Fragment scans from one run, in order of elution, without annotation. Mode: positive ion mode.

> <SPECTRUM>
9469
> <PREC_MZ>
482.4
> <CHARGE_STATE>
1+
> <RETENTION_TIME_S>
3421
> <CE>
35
# ProductMz,RA (%)
283.0,59
464.2,9
464.8,100
//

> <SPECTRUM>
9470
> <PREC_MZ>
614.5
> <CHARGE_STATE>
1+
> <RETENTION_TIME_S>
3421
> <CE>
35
# ProductMz,RA (%)
414.9,100
596.8,47
//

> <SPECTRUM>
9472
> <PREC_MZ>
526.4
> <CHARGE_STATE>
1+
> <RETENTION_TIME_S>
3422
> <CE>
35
# ProductMz,RA (%)
326.9,100
508.8,95
//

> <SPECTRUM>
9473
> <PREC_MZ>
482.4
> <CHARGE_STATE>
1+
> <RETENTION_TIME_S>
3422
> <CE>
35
# ProductMz,RA (%)
282.9,55
464.8,100
//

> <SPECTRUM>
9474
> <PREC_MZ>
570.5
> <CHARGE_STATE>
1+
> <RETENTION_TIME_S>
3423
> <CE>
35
# ProductMz,RA (%)
370.9,100
552.8,62
570.8,6
//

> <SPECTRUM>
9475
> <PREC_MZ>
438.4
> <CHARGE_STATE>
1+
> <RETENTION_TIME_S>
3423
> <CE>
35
# ProductMz,RA (%)
238.9,16
420.8,100
//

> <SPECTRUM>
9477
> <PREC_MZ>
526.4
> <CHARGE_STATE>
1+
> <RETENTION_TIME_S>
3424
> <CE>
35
# ProductMz,RA (%)
326.9,100
508.8,92
//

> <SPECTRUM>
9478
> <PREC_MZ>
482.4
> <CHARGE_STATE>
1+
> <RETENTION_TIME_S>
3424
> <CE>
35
# ProductMz,RA (%)
282.9,54
464.8,100
//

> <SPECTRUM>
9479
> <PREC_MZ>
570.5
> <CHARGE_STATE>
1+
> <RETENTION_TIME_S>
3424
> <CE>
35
# ProductMz,RA (%)
370.9,100
552.8,59
570.2,14
//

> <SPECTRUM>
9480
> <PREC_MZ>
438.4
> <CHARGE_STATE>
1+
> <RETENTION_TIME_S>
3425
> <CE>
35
# ProductMz,RA (%)
238.9,15
420.7,100
438.0,2
//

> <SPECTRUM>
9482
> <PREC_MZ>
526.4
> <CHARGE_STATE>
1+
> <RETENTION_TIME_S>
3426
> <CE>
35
# ProductMz,RA (%)
326.9,100
508.2,11
508.8,86
//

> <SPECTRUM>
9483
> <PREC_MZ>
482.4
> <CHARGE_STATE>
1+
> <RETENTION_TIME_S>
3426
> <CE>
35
# ProductMz,RA (%)
282.9,53
464.7,100
//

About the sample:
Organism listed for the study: Solanum lycopersicum
Mass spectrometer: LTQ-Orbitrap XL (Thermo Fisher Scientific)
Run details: organism: Solanum lycopersicum; dev stage: stage 3 fruit; tissue: fruit; ecotype: Micro-Tom; cultivar: Micro-Tom
Project: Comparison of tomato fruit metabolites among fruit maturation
